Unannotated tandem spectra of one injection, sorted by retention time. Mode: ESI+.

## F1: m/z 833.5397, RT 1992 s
mz,intensity
648.2670,100
592.2930,86
746.6293,26
704.4655,22
815.6537,13
703.5385,9
735.7145,8
692.5455,4
789.4598,4
801.4386,4

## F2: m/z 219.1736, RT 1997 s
mz,intensity
163.1764,100
177.1912,12
121.0138,11
203.1694,10
135.1090,8
89.1223,7
107.0841,4
135.9294,3

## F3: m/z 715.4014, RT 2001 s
mz,intensity
715.4030,100
603.2776,78
659.3406,23
547.2153,14

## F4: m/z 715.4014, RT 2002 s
mz,intensity
659.3904,100
603.3438,10

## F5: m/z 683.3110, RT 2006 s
mz,intensity
666.2065,100
309.3568,7
664.4997,6
291.2565,4
639.1447,3
621.6057,2

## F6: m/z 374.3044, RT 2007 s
mz,intensity
319.2961,100
288.8635,78
284.2798,45
188.1595,40
329.8504,33
187.1155,30
255.1457,30
280.8101,14

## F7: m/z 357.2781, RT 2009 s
mz,intensity
311.2298,100
293.2069,21
283.2699,11
269.1817,10
339.2346,7
201.1509,7
267.0976,5
227.1826,4
247.2801,4
215.2208,4

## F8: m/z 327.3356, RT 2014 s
mz,intensity
250.9066,100
281.2746,30
309.1963,27
174.8958,14
267.0889,13
253.1159,8
285.2625,6
271.1600,5
227.1512,5
187.0594,5

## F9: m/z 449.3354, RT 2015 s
mz,intensity
431.3336,100
432.3901,23
391.0104,5
389.3616,5
404.3617,4
393.1046,4
307.3475,4
395.3696,3
235.2761,3
291.2466,3

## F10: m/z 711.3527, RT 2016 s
mz,intensity
653.4209,100
613.5909,66
693.5769,62
626.2102,47
666.7217,39
692.5922,34
612.8439,32
450.2537,31
652.5045,27
629.2293,26

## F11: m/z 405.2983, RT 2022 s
mz,intensity
388.3127,100
387.3468,54
208.0766,34
127.0977,31
247.1443,29
275.0880,25
141.1029,24
322.2870,24
261.1820,24
319.9640,23

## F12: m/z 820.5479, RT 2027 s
mz,intensity
183.9673,100
761.4377,26
802.5260,25
679.4545,22
777.5060,20
803.6215,8
697.4513,7
637.3952,6
635.6682,4
784.5021,4

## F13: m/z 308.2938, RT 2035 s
mz,intensity
308.2959,100
290.2815,14
291.2114,11
222.9565,6
263.9429,6
248.2359,4
273.2215,4
266.9340,4
196.1994,3
203.1263,2

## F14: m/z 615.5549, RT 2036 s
mz,intensity
557.5783,100
527.8302,13
358.2578,12
571.5692,10
597.2769,10
359.0869,8
530.5321,7
598.5955,7
278.1718,7
357.1530,7

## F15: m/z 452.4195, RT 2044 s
mz,intensity
174.1485,100
128.9537,16
196.1303,11
413.4940,8
285.7142,7
140.1755,7
195.0852,7
241.1464,6

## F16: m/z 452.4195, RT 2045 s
mz,intensity
407.3105,100
435.3877,84
434.4322,66
408.2892,25
411.0369,25
406.2883,22
389.2807,22
417.3888,20
366.7851,19
376.0052,14

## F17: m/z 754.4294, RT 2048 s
mz,intensity
711.3900,100
631.4034,58
613.4720,16
223.0137,16
532.2897,13
363.1510,13
737.4830,10
736.5083,8
461.1602,8
655.6793,6

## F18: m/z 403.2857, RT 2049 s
mz,intensity
386.2735,100
320.2242,52
205.9875,25
170.0324,11
384.2917,4
198.1405,3
200.1726,3
264.2679,3

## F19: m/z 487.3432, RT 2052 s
mz,intensity
470.3026,100
469.3478,70
348.3107,36
404.2644,26
471.2921,11
386.2399,11
208.0006,7
205.9967,4
292.2007,3
349.2476,3

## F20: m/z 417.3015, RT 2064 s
mz,intensity
400.2759,100
334.1864,51
417.3076,30
206.0213,23
170.0615,9
278.2598,4
212.2628,3
214.2590,2
399.4356,2

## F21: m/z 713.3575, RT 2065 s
mz,intensity
650.4276,100
649.7053,39
555.3533,30
653.1241,27
648.8307,25
625.3114,24
695.6998,20
557.3785,17
690.9352,15
669.5513,15

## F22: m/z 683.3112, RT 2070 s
mz,intensity
666.2982,100
665.5128,20
638.1462,18
281.2290,11
547.5239,9
601.3016,7
597.8124,7
667.5987,6
465.2799,6
399.2878,6

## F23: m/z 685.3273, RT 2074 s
mz,intensity
430.0808,100
429.1372,65
668.1917,42
642.5963,37
600.4429,31
356.0641,24
625.3131,21
667.2225,17
640.6299,17
355.1884,16

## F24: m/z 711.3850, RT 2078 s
mz,intensity
693.3994,100
613.4575,87
665.9822,66
655.1284,63
668.4598,60
640.6102,58
653.2751,58
447.4396,52
541.6196,49
692.5248,44

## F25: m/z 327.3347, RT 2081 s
mz,intensity
98.9842,100
233.0355,37
174.9917,25

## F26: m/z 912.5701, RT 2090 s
mz,intensity
509.2031,100
510.2061,93
528.2166,46
527.2131,45
385.2730,16
176.9920,11
124.9371,10
584.2425,7
373.2106,6
198.9737,5

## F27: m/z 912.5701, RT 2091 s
mz,intensity
509.2371,100
510.2104,49
385.2683,25
511.1856,5
825.4966,5
894.6160,4
527.2996,2
528.3733,2

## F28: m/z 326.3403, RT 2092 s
mz,intensity
326.3409,100
233.0354,1

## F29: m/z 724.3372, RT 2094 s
mz,intensity
625.4960,100
705.4954,39
706.4930,35
626.5914,29
582.5535,28
583.5725,24
478.7336,20
619.4788,20
617.3377,19
664.7278,17

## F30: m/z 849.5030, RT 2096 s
mz,intensity
831.5868,100
385.1626,97
664.5566,30
775.5095,28
465.3214,23
311.1930,19
483.4002,16
762.5554,15
806.6014,14
788.5090,13

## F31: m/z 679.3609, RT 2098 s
mz,intensity
661.4584,100
601.0530,29
554.8022,28
621.8306,18
590.3591,17
354.3737,16
622.7551,15
341.3614,15
378.2691,14
637.2007,13

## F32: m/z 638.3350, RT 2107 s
mz,intensity
582.2441,100
621.3093,42
526.1818,35
581.2432,13
393.0839,12
525.1794,10
394.0885,9
470.1212,7
337.0278,5
621.5279,3

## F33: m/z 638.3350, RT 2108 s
mz,intensity
582.1867,100
581.2876,17
394.2271,6
526.4371,4
370.2365,4
392.9979,4
582.8401,3
341.2537,3
550.1213,3
620.6594,3

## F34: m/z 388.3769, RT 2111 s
mz,intensity
135.0389,100
128.9534,31
312.0881,25
95.0853,21
106.8493,21
311.0326,20
178.8272,19
264.9140,19
206.1949,18
141.1741,17

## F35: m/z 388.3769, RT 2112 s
mz,intensity
371.2899,100
354.0779,60
164.0816,53
202.2103,44
343.2734,41
292.1245,37
221.2240,30
362.0204,24
319.3720,21
153.1697,19

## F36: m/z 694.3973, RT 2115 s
mz,intensity
637.3672,100
621.3743,69
579.6363,43
551.5309,41
638.4703,40
649.6732,32
526.1165,25
676.9360,25
342.1139,24
666.4309,24

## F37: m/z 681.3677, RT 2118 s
mz,intensity
341.3084,100
583.5742,34
622.3674,30
416.1192,24
597.1168,24
359.2120,24
369.4387,24
663.4596,22
260.1242,21
587.3712,19

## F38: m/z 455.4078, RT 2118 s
mz,intensity
223.0513,100
224.0547,93
399.0646,86
225.0567,83
242.0652,30
243.0673,23
398.0621,22
241.0624,20
281.1206,11
280.1162,9

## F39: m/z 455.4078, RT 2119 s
mz,intensity
399.0413,100
398.0315,35
223.9426,10
225.0251,8
222.9975,7
400.0270,6
281.1431,5
397.0070,3
279.1115,3
299.2045,2

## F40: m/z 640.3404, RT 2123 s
mz,intensity
623.3943,100
433.2612,45
622.4774,29
434.1197,29
584.3407,28
362.7221,22
390.3749,21
356.4287,19
360.1638,17
393.3588,15

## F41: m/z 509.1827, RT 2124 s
mz,intensity
453.1309,100
222.9877,13
279.0691,8
397.0891,5

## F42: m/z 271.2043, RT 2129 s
mz,intensity
215.1936,100
159.1400,18
213.0110,13
241.2150,10
216.0718,6
121.0797,4
253.2906,3

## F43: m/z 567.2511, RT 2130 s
mz,intensity
511.2067,100
510.1846,31
337.1319,10
379.0704,7
336.1116,6
280.1044,6
335.2354,6
272.2089,6
271.1552,6
378.0651,5

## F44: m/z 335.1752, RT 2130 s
mz,intensity
279.0300,100
271.2093,49
243.0598,45
223.0161,23
277.1252,12
281.0841,6
283.1392,6
205.0465,5
192.9618,4
305.1840,4

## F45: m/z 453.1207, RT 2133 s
mz,intensity
397.0620,100
223.0374,25
279.1295,8
241.0550,3
398.0869,2

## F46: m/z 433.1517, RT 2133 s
mz,intensity
377.0791,100
320.9698,44
279.0798,36
245.0101,13
215.1677,11
223.0421,7
271.2709,3
159.1370,3
189.1608,3
335.1517,3

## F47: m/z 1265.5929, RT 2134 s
mz,intensity
644.3577,100
645.3696,58
643.3681,50
646.1955,5
646.8757,4
1207.0033,3
1028.7043,2

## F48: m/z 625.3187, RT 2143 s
mz,intensity
625.3206,100
436.1612,19
437.1642,11
435.1586,10
147.1164,3
434.1565,3
148.1198,3
380.0989,2
247.0007,2
379.0945,2

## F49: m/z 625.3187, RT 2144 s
mz,intensity
436.1689,100
568.9039,81
435.2586,55
437.2014,53
434.3341,27
379.0307,15
354.4053,14
338.0824,12
380.1341,12
355.0430,12

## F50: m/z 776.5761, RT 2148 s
mz,intensity
758.6672,100
644.4480,18
572.2567,10
699.4325,7
635.7638,7
678.6488,6
369.1273,5
492.1792,4
366.9731,4
519.5533,3

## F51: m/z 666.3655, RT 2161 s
mz,intensity
621.3093,100
509.1843,42
565.2463,13
335.1759,11
279.1140,10
453.1219,9
271.2051,8
433.1530,6
223.0513,5
215.1427,3

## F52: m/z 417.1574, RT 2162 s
mz,intensity
361.0921,100
279.0820,53
305.0283,26
215.0851,20
335.1558,16
223.0218,15
228.9524,14
271.1749,7
361.7405,4
147.0017,4

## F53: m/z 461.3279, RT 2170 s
mz,intensity
444.3169,100
443.3275,71
322.2923,33
378.2711,26
445.3188,10
360.2360,9
208.0595,8
206.0123,5
408.3674,3
170.0230,2

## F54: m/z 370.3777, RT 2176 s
mz,intensity
329.0692,100
195.0289,60
352.3535,49
309.2013,42
284.8712,27
328.1999,15
294.9457,14
293.9441,14
355.1175,14
288.7861,11

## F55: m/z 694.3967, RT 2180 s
mz,intensity
638.4259,100
637.4440,34
342.2607,32
677.5031,28
676.6496,26
657.9144,25
582.6339,25
639.3963,22
636.8002,20
269.0647,20

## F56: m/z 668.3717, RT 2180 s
mz,intensity
623.3155,100
511.1906,27
510.1877,17
622.3138,12
567.2535,11
336.1797,5
455.1268,4
279.1142,4
280.1176,4
454.1250,4

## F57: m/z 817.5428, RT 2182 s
mz,intensity
632.2897,100
576.2101,54
688.3218,42
799.5535,17
219.1493,8
676.5956,4
633.0056,4
785.7009,4
781.7565,4
774.6256,3

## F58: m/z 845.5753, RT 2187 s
mz,intensity
219.1737,100
163.1113,17
662.4774,11
184.0733,9
704.4899,8
721.5023,8
490.4023,4
349.6764,3
662.9078,3
586.0710,3

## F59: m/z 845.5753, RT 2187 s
mz,intensity
576.3092,100
632.3793,62
827.6237,47
802.6227,31
786.5941,30
704.5900,15
219.1456,12
721.5645,10
785.6981,9
660.6998,9

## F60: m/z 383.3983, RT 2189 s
mz,intensity
313.2583,100
197.1927,92
325.2349,77
241.1028,68
217.2458,67
189.1635,65
247.2323,55
330.3306,54
327.9769,46
247.8437,45

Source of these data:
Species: Mus musculus
Mass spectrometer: LTQ Orbitrap Velos
This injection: time: 1 days; treatment: mock (PBS); extract: MPLEx chloroform/methanol, lipid phase; material: brain cortex; strain: C57BL/6J; method: LC-MS/MS lipidomics, positive mode, C18 150 mm
Data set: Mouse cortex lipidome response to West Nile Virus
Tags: omics, lipidomics, WNV
MassIVE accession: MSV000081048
